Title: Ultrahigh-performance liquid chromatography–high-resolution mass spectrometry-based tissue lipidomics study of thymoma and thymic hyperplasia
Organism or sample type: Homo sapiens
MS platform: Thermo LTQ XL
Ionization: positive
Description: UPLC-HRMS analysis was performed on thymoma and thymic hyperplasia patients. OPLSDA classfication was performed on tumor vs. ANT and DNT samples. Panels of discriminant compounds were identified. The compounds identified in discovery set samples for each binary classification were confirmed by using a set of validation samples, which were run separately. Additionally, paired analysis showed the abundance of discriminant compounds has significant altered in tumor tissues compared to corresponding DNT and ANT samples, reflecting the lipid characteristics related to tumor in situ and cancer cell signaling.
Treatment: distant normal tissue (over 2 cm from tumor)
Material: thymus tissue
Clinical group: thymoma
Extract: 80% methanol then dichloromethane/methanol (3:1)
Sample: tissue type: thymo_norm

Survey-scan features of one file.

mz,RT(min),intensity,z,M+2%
116.070,0.55,1.4e5,-,-
174.938,0.55,1.0e5,-,-
166.086,0.55,8.8e4,-,-
132.101,0.57,3.9e5,1,-
516.330,0.57,7.5e4,-,-
425.136,0.58,5.0e5,1,-
246.243,0.58,4.3e5,1,-
544.362,0.58,2.8e5,1,-
290.269,0.58,1.7e5,1,-
404.207,0.60,1.5e6,1,1
488.299,0.60,4.3e5,1,-
437.192,0.60,4.0e5,1,-
387.180,0.60,2.1e5,1,-
518.309,0.60,1.1e5,1,-
474.283,0.60,6.8e4,1,-
453.167,0.61,2.5e6,1,2
839.338,0.61,1.4e5,1,-
552.327,0.61,9.5e4,1,-
867.374,0.63,1.8e6,1,7
510.281,0.63,1.6e5,1,-
492.270,0.63,1.2e5,1,-
432.238,0.64,2.3e7,1,4
415.211,0.64,3.4e6,1,2
318.300,0.64,1.7e6,1,1
846.443,0.64,1.0e6,1,8
362.326,0.64,2.9e5,1,-
476.275,0.64,1.2e5,1,-
274.274,0.66,2.4e7,1,1
460.269,0.66,1.2e7,1,3
688.479,0.66,2.7e6,1,4
644.450,0.67,1.8e5,1,5
230.248,0.69,4.1e5,1,-
420.148,0.70,2.1e5,1,51
274.280,0.70,1.1e5,1,-
460.255,0.70,6.8e4,-,-
102.127,0.72,4.4e5,-,-
294.242,0.72,8.7e4,1,-
272.259,0.73,5.1e5,1,-
104.106,0.73,3.1e5,-,-
346.331,0.75,4.6e5,1,-
